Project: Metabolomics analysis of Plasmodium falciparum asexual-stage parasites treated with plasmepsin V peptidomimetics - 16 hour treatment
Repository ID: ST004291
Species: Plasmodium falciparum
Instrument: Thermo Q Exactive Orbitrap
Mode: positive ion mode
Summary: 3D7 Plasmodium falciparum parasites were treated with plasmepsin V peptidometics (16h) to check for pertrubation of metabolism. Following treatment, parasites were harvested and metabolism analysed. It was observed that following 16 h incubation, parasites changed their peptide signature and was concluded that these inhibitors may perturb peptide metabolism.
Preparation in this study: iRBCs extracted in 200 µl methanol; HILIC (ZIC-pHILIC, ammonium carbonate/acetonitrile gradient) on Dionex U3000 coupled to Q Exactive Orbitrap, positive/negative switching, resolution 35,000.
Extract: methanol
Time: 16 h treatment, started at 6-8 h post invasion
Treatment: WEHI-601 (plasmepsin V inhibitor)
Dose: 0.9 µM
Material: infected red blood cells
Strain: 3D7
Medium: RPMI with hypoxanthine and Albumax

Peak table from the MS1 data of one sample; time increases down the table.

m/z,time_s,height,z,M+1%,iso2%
371.024,877,9.3e4,-,-,-
250.188,877,9.1e4,-,-,-
269.054,877,8.0e4,-,-,-
229.129,877,7.3e4,-,-,-
130.087,877,4.5e4,-,-,-
707.853,877,4.2e4,-,-,-
146.092,878,2.8e5,-,-,-
317.894,878,2.0e5,-,-,-
279.047,878,2.0e5,-,-,-
343.305,878,1.4e5,-,-,-
100.112,878,1.1e5,-,-,-
399.839,878,8.6e4,-,-,-
151.096,878,5.0e4,-,-,-
166.050,879,2.0e5,-,-,-
200.101,879,1.2e5,-,-,-
276.155,879,9.7e4,-,-,-
316.150,879,9.1e4,-,-,-
631.944,879,8.9e4,-,-,-
461.839,879,7.9e4,-,-,-
226.128,880,2.4e5,-,-,-
167.034,880,1.8e5,-,-,-
127.039,880,1.5e5,-,-,-
399.089,880,1.4e5,-,-,-
263.926,880,1.3e5,-,-,-
209.069,880,1.1e5,-,-,-
584.847,880,1.0e5,-,-,-
340.226,880,7.5e4,-,-,-
335.063,881,3.2e5,-,-,-
340.216,881,1.4e5,-,-,-
413.790,881,1.3e5,-,-,-
252.048,882,3.4e5,-,-,-
181.090,882,1.2e5,-,-,-
285.240,882,1.1e5,-,-,-
192.138,883,1.5e5,-,-,-
256.982,883,1.3e5,-,-,-
277.229,884,2.5e5,-,-,-
340.329,884,6.9e4,-,-,-
168.005,885,1.8e5,-,-,-
130.066,886,3.6e5,-,-,-
358.163,886,2.3e5,-,-,-
85.028,886,1.5e5,-,-,-
132.053,887,3.6e5,-,-,-
233.035,887,2.6e5,-,-,-
130.088,887,1.9e5,-,-,-
224.986,887,1.8e5,-,-,-
130.010,887,1.6e5,-,-,-
340.301,887,1.4e5,-,-,-
306.129,887,1.3e5,-,-,-
130.039,888,3.9e5,-,-,-
85.048,888,1.6e5,-,-,-
331.755,889,2.3e5,-,-,-
462.850,889,5.8e4,-,-,-
413.287,889,2.7e5,-,-,-
407.012,889,1.8e5,-,-,-
212.084,889,9.2e4,-,-,-
322.944,889,8.0e4,-,-,-
360.899,889,6.0e4,-,-,-
260.943,890,3.6e5,-,-,-
293.145,890,3.5e5,-,-,-
131.047,890,1.9e5,-,-,-
160.901,890,1.8e5,-,-,-
85.052,890,6.9e4,-,-,-
422.900,891,1.4e5,-,-,-
722.766,891,1.2e5,-,-,-
130.063,892,2.9e5,-,-,-
130.089,892,1.7e5,-,-,-
195.079,892,1.4e5,-,-,-
360.237,892,1.4e5,-,-,-
130.041,893,2.8e5,-,-,-
171.076,893,1.5e5,-,-,-
147.033,896,2.8e5,-,-,-
130.030,896,2.1e5,-,-,-
173.021,898,4.1e5,-,-,-
489.114,898,2.9e5,1,22,-
378.071,898,1.0e5,-,-,-
112.050,898,9.6e4,-,-,-
245.061,899,3.5e5,-,-,-
209.956,899,2.2e5,-,-,-
210.977,899,1.5e5,-,-,-
248.932,899,1.1e5,-,-,-
90.055,899,9.8e4,-,-,-
357.282,899,8.4e4,-,-,-
300.204,899,6.7e4,-,-,-
247.912,900,1.5e5,-,-,-
100.112,900,8.5e4,-,-,-
309.093,900,6.8e4,-,-,-
647.735,900,6.4e4,-,-,-
151.096,900,6.3e4,-,-,-
340.191,900,5.2e4,-,-,-
431.071,901,2.2e5,-,-,-
302.134,901,9.3e4,-,-,-
747.691,901,6.3e4,-,-,-
472.321,901,6.2e4,-,-,-
847.646,901,5.2e4,-,-,-
142.026,902,2.0e5,-,-,-
172.000,902,1.2e5,-,-,-
469.028,902,7.6e4,-,-,-
285.155,902,7.2e4,-,-,-
303.879,902,6.5e4,-,-,-
308.064,902,5.3e4,-,-,-
657.675,902,5.0e4,-,-,-
86.060,903,3.9e5,-,-,-
118.086,903,2.8e5,-,-,-
188.103,903,1.4e5,-,-,-
122.586,903,1.3e5,-,-,-
315.158,903,1.2e5,-,-,-
171.149,903,1.2e5,-,-,-
100.112,903,1.1e5,-,-,-
375.198,903,9.2e4,-,-,-
185.077,903,8.5e4,-,-,-
284.221,903,7.0e4,-,-,-
212.074,903,6.1e4,-,-,-
128.070,903,5.5e4,-,-,-
374.003,903,5.3e4,-,-,-
157.170,903,5.2e4,-,-,-
213.177,903,5.0e4,-,-,-
599.401,903,4.9e4,-,-,-
89.071,903,4.4e4,-,-,-
96.928,904,1.7e5,-,-,-
250.118,904,1.0e5,-,-,-
286.888,904,7.7e4,-,-,-
160.181,904,7.5e4,-,-,-
330.238,904,5.1e4,-,-,-
130.966,904,4.5e4,-,-,-
299.712,905,4.4e4,-,-,-
336.047,906,3.1e5,1,15,-
144.982,906,1.8e5,-,-,-
203.114,906,1.0e5,-,-,-
346.047,906,5.3e4,-,-,-
110.071,907,1.2e5,-,-,-
859.588,907,5.5e4,-,-,-
187.108,907,4.0e4,-,-,-
246.928,908,1.4e5,-,-,-
100.112,908,9.4e4,-,-,-
508.841,908,3.7e4,-,-,-
392.286,909,7.3e4,-,-,-
789.630,909,5.2e4,-,-,-
420.060,909,4.3e4,-,-,-
116.034,910,1.1e5,-,-,-
452.699,910,1.1e5,-,-,-
87.055,911,1.4e5,-,-,-
346.883,911,6.9e4,-,-,-
408.885,911,5.9e4,-,-,-
288.155,911,5.6e4,-,-,-
708.751,911,5.0e4,-,-,-
266.135,911,3.8e4,-,-,-
683.999,911,3.8e4,-,-,-
208.972,912,4.3e5,-,-,-
359.738,912,3.6e5,-,-,-
210.970,912,7.7e4,-,-,-
205.082,912,7.1e4,-,-,-
318.176,912,6.5e4,-,-,-
462.850,912,4.0e4,-,-,-
308.928,912,3.9e4,-,-,-
281.063,913,2.3e5,-,-,-
96.928,913,1.8e5,-,-,-
279.047,913,1.6e5,-,-,-
238.875,913,7.1e4,-,-,-
646.042,913,6.5e4,-,-,-
258.118,913,5.8e4,-,-,-
327.008,913,5.6e4,-,-,-
209.069,913,5.4e4,-,-,-
212.043,913,5.3e4,-,-,-
132.065,913,4.9e4,-,-,-
340.337,913,4.1e4,-,-,-
245.186,914,5.7e4,-,-,-
247.166,914,4.9e4,-,-,-
608.087,915,1.2e5,1,19,-
341.192,915,8.6e4,-,-,-
340.192,915,7.2e4,-,-,-
453.277,915,6.9e4,-,-,-
227.138,915,5.4e4,-,-,-
243.107,915,5.2e4,-,-,-
227.152,915,4.9e4,-,-,-
642.696,915,4.7e4,-,-,-
156.101,915,4.3e4,-,-,-
221.042,915,4.0e4,-,-,-
478.741,916,9.6e4,-,-,-
857.587,916,5.7e4,-,-,-
146.165,916,5.0e4,-,-,-
276.195,917,6.8e4,-,-,-
126.022,917,4.7e4,-,-,-
296.115,917,4.0e4,-,-,-
158.081,917,3.9e4,-,-,-
265.131,918,2.3e5,-,-,-
776.611,918,1.3e5,-,-,-
100.112,918,8.9e4,-,-,-
493.299,918,6.8e4,-,-,-
552.652,918,4.8e4,-,-,-
222.112,918,4.7e4,-,-,-
645.654,918,4.0e4,-,-,-
112.087,918,3.9e4,-,-,-
757.632,919,8.3e4,-,-,-
263.052,919,6.2e4,-,-,-
429.039,919,4.7e4,-,-,-
301.008,919,3.8e4,-,-,-
318.783,919,3.7e4,-,-,-
234.839,920,1.2e5,-,-,-
298.993,920,8.6e4,-,-,-
614.653,920,6.0e4,-,-,-
557.722,920,4.2e4,-,-,-
298.813,920,4.0e4,-,-,-
828.585,920,3.8e4,-,-,-
709.654,920,3.7e4,-,-,-
336.948,921,6.7e4,-,-,-
273.073,921,5.9e4,-,-,-
807.609,921,5.6e4,-,-,-
227.114,921,4.5e4,-,-,-
714.609,921,4.3e4,-,-,-
558.722,921,3.7e4,-,-,-
716.609,921,3.6e4,-,-,-
840.609,922,1.3e5,-,-,-
876.567,922,1.1e5,1,71,-
465.992,922,1.0e5,-,-,-
243.026,922,6.9e4,-,-,-
151.032,922,4.3e4,-,-,-
145.097,922,3.7e4,-,-,-
232.841,923,4.0e5,-,-,-
349.054,923,3.4e5,1,12,-
428.036,923,2.7e5,-,-,-
216.063,923,7.2e4,-,-,-
424.965,923,7.2e4,-,-,-
503.948,923,6.6e4,-,-,-
839.609,923,6.4e4,-,-,-
1008.525,923,5.7e4,-,-,-
278.063,923,5.4e4,-,-,-
599.400,923,4.9e4,-,-,-
816.564,923,4.4e4,-,-,-
608.699,923,4.3e4,-,-,-
231.122,923,4.3e4,-,-,-
646.654,923,4.0e4,-,-,-
682.517,923,4.0e4,-,-,-
576.699,924,1.4e5,-,-,-
678.653,924,1.3e5,-,-,-
340.828,924,1.1e5,-,-,-
333.145,924,9.7e4,-,-,-
340.327,924,5.7e4,-,-,-
195.065,924,5.1e4,-,-,-
707.654,924,4.8e4,-,-,-
131.118,924,4.6e4,-,-,-
212.129,924,4.0e4,-,-,-
726.631,924,3.9e4,-,-,-
1076.476,924,3.8e4,-,-,-
659.677,924,3.7e4,-,-,-
438.788,925,2.6e5,-,-,-
387.010,925,2.1e5,-,-,-
540.742,925,8.9e4,-,-,-
137.046,925,6.9e4,-,-,-
940.563,925,6.7e4,-,-,-
378.716,925,5.6e4,-,-,-
976.521,925,5.6e4,-,-,-
88.075,925,5.0e4,-,-,-
277.730,925,3.8e4,-,-,-
106.086,925,3.6e4,-,-,-
343.598,926,6.4e4,-,-,-
909.563,926,4.4e4,-,-,-
440.786,927,1.1e5,-,-,-
157.074,927,7.1e4,-,-,-
708.653,927,6.9e4,-,-,-
728.631,927,4.3e4,-,-,-
226.180,927,3.8e4,-,-,-
676.655,928,1.9e5,1,37,-
627.676,928,7.4e4,-,-,-
858.587,928,6.3e4,-,-,-
454.698,928,6.1e4,-,-,-
255.062,928,5.5e4,-,-,-
657.677,928,5.0e4,-,-,-
1078.475,928,4.8e4,-,-,-
360.739,928,4.5e4,-,-,-
175.119,928,4.3e4,-,-,-
977.521,928,4.0e4,-,-,-
878.564,929,9.3e4,-,-,-
250.188,929,5.4e4,-,-,-
826.588,929,4.4e4,-,-,-
387.248,929,4.3e4,-,-,-
239.139,929,4.2e4,-,-,-
208.961,929,3.8e4,-,-,-
758.631,929,8.2e4,-,-,-
978.518,929,6.0e4,-,-,-
727.631,929,5.9e4,-,-,-
958.540,929,4.6e4,-,-,-
789.630,929,4.6e4,-,-,-
927.543,929,4.4e4,1,83,-
639.702,929,4.0e4,-,-,-
376.787,930,4.0e5,-,-,-
338.831,930,3.3e5,-,-,-
538.744,930,1.7e5,-,-,-
414.741,930,1.2e5,-,-,-
778.608,930,1.1e5,-,-,-
372.751,930,7.4e4,-,-,-
177.879,930,6.8e4,-,-,-
1009.520,930,4.2e4,-,-,-
158.154,930,4.2e4,-,-,-
838.611,931,1.5e5,-,-,-
269.053,931,1.1e5,-,-,-
578.697,931,8.0e4,-,-,-
857.590,931,6.2e4,-,-,-
309.129,931,5.7e4,-,-,-
626.677,931,5.1e4,-,-,-
149.044,931,4.8e4,-,-,-
171.005,931,4.4e4,-,-,-
808.609,932,6.3e4,-,-,-
347.085,932,6.1e4,-,-,-
246.916,932,5.7e4,-,-,-
646.653,932,4.2e4,-,-,-
143.154,932,3.9e4,-,-,-
278.829,933,1.6e5,-,-,-
250.843,933,8.3e4,-,-,-
777.610,933,7.0e4,-,-,-
514.699,933,6.8e4,-,-,-
908.564,933,5.5e4,-,-,-
235.092,933,5.3e4,-,-,-
139.018,933,5.2e4,-,-,-
177.091,933,4.9e4,-,-,-
196.105,933,3.9e4,-,-,-
442.185,933,3.6e4,-,-,-
526.723,933,3.6e4,-,-,-
166.071,934,6.6e4,-,-,-
1040.521,934,5.9e4,-,-,-
759.630,934,5.2e4,-,-,-
374.095,934,4.7e4,-,-,-
738.656,935,1.9e5,1,30,-
187.000,935,1.8e5,-,-,-
316.785,935,1.6e5,-,-,-
378.785,935,1.6e5,-,-,-
370.753,935,1.6e5,-,-,-
194.877,935,1.0e5,-,-,-
131.034,935,6.1e4,-,-,-
757.632,935,5.3e4,-,-,-
462.349,935,5.2e4,-,-,-
140.917,935,4.5e4,-,-,-
842.606,935,3.7e4,-,-,-
314.787,936,4.2e5,-,-,-
638.699,936,3.1e5,-,-,-
112.931,936,4.6e4,-,-,-
191.066,936,3.9e4,-,-,-
210.149,936,3.7e4,-,-,-
916.519,936,3.6e4,-,-,-
416.741,937,7.0e4,-,-,-
336.140,937,5.2e4,-,-,-
304.248,937,4.1e4,-,-,-
278.080,938,1.3e5,-,-,-
938.566,938,7.3e4,-,-,-
472.376,938,6.8e4,-,-,-
142.026,938,4.8e4,-,-,-
212.116,938,4.5e4,-,-,-
393.311,938,4.3e4,-,-,-
113.071,938,3.7e4,-,-,-
365.083,938,3.7e4,-,-,-
219.917,939,1.1e5,-,-,-
658.677,939,6.2e4,-,-,-
681.741,939,4.6e4,-,-,-
347.166,940,3.0e5,1,16,-
177.106,940,2.9e5,-,-,-
476.743,940,2.1e5,-,-,-
640.697,940,1.8e5,-,-,-
181.961,940,1.7e5,-,-,-
319.873,940,6.3e4,-,-,-
381.874,940,4.6e4,-,-,-
788.631,940,3.9e4,-,-,-
359.156,941,1.1e5,-,-,-
378.214,941,9.4e4,-,-,-
130.159,941,9.4e4,-,-,-
180.871,941,7.5e4,-,-,-
381.078,941,5.4e4,-,-,-
596.677,941,3.9e4,-,-,-
142.589,941,3.7e4,-,-,-
204.005,942,9.4e4,-,-,-
523.154,942,5.3e4,-,-,-
340.191,942,4.6e4,-,-,-
216.867,942,4.1e4,-,-,-
284.171,943,4.2e5,1,12,-
144.006,943,1.6e5,-,-,-
746.211,943,1.1e5,-,-,-
400.243,943,4.4e4,-,-,-
179.982,943,4.3e4,-,-,-
222.112,943,3.9e4,-,-,-
138.919,944,2.6e5,-,-,-
340.315,944,5.5e4,-,-,-
227.199,944,5.4e4,-,-,-
527.720,944,4.6e4,-,-,-
177.099,944,4.5e4,-,-,-
378.716,944,4.1e4,-,-,-
310.243,944,3.9e4,-,-,-
746.612,944,3.7e4,-,-,-
616.652,944,3.7e4,-,-,-
183.960,944,3.6e4,-,-,-
740.653,945,1.2e5,-,-,-
577.698,945,4.9e4,-,-,-
526.372,945,4.1e4,-,-,-
309.058,946,1.1e5,-,-,-
332.788,946,5.9e4,-,-,-
859.589,946,4.3e4,-,-,-
828.587,946,4.3e4,-,-,-
726.632,946,4.3e4,-,-,-
809.608,947,4.3e4,-,-,-
839.610,948,5.4e4,-,-,-
708.253,948,5.4e4,-,-,-
959.543,948,4.6e4,-,-,-
1076.476,948,4.0e4,-,-,-
